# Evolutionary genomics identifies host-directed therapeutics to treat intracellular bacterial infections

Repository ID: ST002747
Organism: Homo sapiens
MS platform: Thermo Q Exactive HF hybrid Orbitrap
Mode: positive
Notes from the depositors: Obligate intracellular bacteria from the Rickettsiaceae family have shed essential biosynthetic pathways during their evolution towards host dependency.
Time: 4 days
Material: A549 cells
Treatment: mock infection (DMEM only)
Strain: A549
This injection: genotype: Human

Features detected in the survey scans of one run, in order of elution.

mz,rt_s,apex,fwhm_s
203.9710,107,1.0e6,33
171.9929,107,9.6e5,18
362.8951,107,4.6e5,6
298.0867,107,4.4e5,3
143.9591,107,3.9e5,6
176.9593,108,4.9e5,5
201.9756,108,2.4e6,35
130.9664,108,9.5e5,35
283.1751,108,3.0e5,4
197.9799,109,1.3e6,31
128.9506,109,6.6e5,12
145.9854,109,6.1e5,29
198.1764,109,4.1e5,202
139.9632,109,3.8e5,17
216.0948,109,2.4e5,27
316.9025,109,9.8e5,22
300.2015,109,9.0e5,7
200.9958,109,3.6e5,3
217.9856,109,3.1e5,2
180.1593,109,3.1e5,189
274.2737,110,6.8e5,8
639.8182,110,2.9e5,7
354.9317,110,2.6e5,8
122.0964,111,9.2e5,7
72.0444,111,2.6e5,6
103.1311,112,2.6e5,29
114.0913,113,9.2e5,5
120.0807,113,7.3e5,7
344.2276,113,4.4e5,8
74.5229,113,3.7e5,7
146.0811,113,3.0e5,5
196.1589,113,2.7e5,12
74.5241,113,2.5e5,6
128.1433,114,6.1e5,9
61.0398,114,1.3e6,54
182.1903,115,2.6e6,12
150.0549,115,1.7e6,13
83.0604,115,1.5e6,5
60.0445,115,1.2e6,10
129.1386,115,4.3e5,7
388.2537,115,3.4e5,5
214.1014,116,3.0e5,10
98.5120,117,1.1e6,5
100.0757,117,2.4e6,5
432.2800,118,2.5e5,7
80.0496,118,1.2e6,2
214.0772,119,3.2e5,34
250.0932,120,8.7e5,9
169.0688,120,5.4e5,27
88.0757,120,7.7e5,48
214.0998,120,3.3e5,10
196.1779,120,2.6e5,8
160.0968,122,7.0e5,5
87.0553,122,2.4e5,10
100.0757,122,2.5e6,7
110.0200,122,2.4e6,23
150.0549,122,1.6e6,10
139.9878,122,1.1e6,37
83.0604,123,1.5e6,6
114.1277,125,2.3e5,17
100.0757,125,2.6e6,7
116.0706,127,1.0e6,104
83.0604,127,1.4e6,6
146.0811,127,5.6e5,6
80.0495,128,1.5e6,13
214.1009,128,2.7e5,4
60.0445,129,1.2e6,12
86.0600,129,6.7e5,7
350.0101,129,1.1e6,30
141.0658,129,2.5e5,59
134.0811,133,1.2e6,18
106.0862,133,4.8e5,19
77.0390,133,2.4e5,4
214.1017,133,3.0e5,4
176.0645,133,3.1e5,5
136.0617,134,1.7e6,15
80.0495,134,1.5e6,5
116.1433,134,5.2e5,36
177.0731,134,2.7e5,3
141.9585,135,2.6e6,5
316.2116,135,4.4e5,7
281.0953,135,4.3e5,9
519.1027,135,3.0e5,18
130.0862,135,2.6e5,48
216.0687,135,3.6e5,22
462.0811,135,3.1e5,11
196.1800,135,2.7e5,32
61.0398,136,1.0e6,10
177.0732,136,3.2e5,2
141.9585,137,2.6e6,2
156.0655,137,4.2e5,7
333.0199,137,3.5e5,35
174.0760,137,2.6e5,7
214.0800,138,2.5e5,5
130.0684,138,6.3e5,7
102.0549,139,6.9e5,1
146.9803,140,2.3e6,11
83.0604,140,1.5e6,5
128.0706,140,3.4e5,8
96.0444,140,2.4e5,21
103.1310,140,2.3e5,4
100.0757,141,2.5e6,19
176.0648,141,5.1e5,19
177.0733,141,3.8e5,19
322.9912,141,3.6e5,22
74.0600,141,3.5e5,5
196.1591,141,3.0e5,26
271.0196,142,4.9e5,36
224.2006,143,3.3e5,190
214.1014,143,2.5e5,2
113.9637,145,7.4e5,50
214.1005,145,3.2e5,5
196.1801,145,2.9e5,13
355.0632,146,2.7e5,22
280.0425,147,4.4e5,17
328.9150,147,4.3e5,20
83.0604,148,1.4e6,6
321.0690,148,6.8e5,14
213.9826,148,3.1e5,16
98.5120,148,5.4e5,26
471.1041,148,3.6e5,18
423.1055,148,3.5e5,14
287.8886,148,2.3e5,18
100.0757,149,2.6e6,10
144.1382,149,9.7e5,9
190.0531,149,7.8e5,17
196.1590,149,3.1e5,19
83.0604,149,1.4e6,3
60.0445,149,1.0e6,27
114.0913,149,8.9e5,23
135.1015,149,3.6e5,56
95.0855,149,2.9e5,13
200.9957,149,2.9e5,21
110.0200,150,1.4e6,34
136.1121,151,3.6e5,8
61.0398,151,1.5e6,6
174.1851,151,2.9e5,19
86.0964,152,7.7e5,7
83.0604,152,1.1e6,2
80.0495,154,1.5e6,16
131.1624,154,1.2e6,7
147.0474,154,6.0e5,7
104.0528,154,2.7e5,7
136.0617,154,1.5e6,21
233.0590,154,2.4e5,10
146.9803,155,1.9e6,88
176.0912,155,2.6e5,6
214.1014,156,2.6e5,5
83.0603,156,1.3e6,4
187.1438,156,4.0e5,13
340.0748,156,3.2e5,10
324.0930,156,2.7e5,7
201.9908,157,2.3e6,17
86.0964,157,9.3e5,5
196.1801,157,2.8e5,11
160.9644,157,4.7e5,16
176.0653,158,6.6e5,11
191.9620,158,3.7e5,17
141.9586,161,2.6e6,20
100.0757,161,2.4e6,9
86.0964,161,1.5e6,5
83.0604,161,1.4e6,10
177.0733,161,6.5e5,7
125.1073,161,4.0e5,17
179.0729,161,3.8e5,20
189.1596,161,2.9e5,9
176.0319,161,2.8e5,7
176.0665,162,8.5e5,5
176.0651,162,8.0e5,10
60.0445,163,9.5e5,4
88.0757,163,6.6e5,15
214.0799,163,3.2e5,5
214.1012,164,2.8e5,3
159.0474,165,2.3e6,23
87.0263,165,1.2e6,22
114.0549,165,5.8e5,10
132.0655,165,5.0e5,8
128.1433,165,2.3e5,11
216.0947,166,2.6e5,11
176.0652,166,8.2e5,12
177.0733,166,7.4e5,13
196.1587,166,2.3e5,6
176.0855,168,3.9e5,19
111.0202,169,2.4e5,21
310.1471,169,1.2e6,8
176.0667,169,8.8e5,5
130.0685,169,7.7e5,33
309.1509,169,6.6e5,8
335.1471,169,5.2e5,9
214.0800,169,3.3e5,7
176.1176,169,3.1e5,10
176.0881,169,2.8e5,16
103.1310,170,6.0e5,3
196.1590,170,2.4e5,16
372.0898,170,2.3e5,9
414.0826,170,7.5e5,31
336.1433,170,6.4e5,8
110.0649,171,1.9e6,4
176.0810,171,7.3e5,18
176.1150,171,2.6e5,19
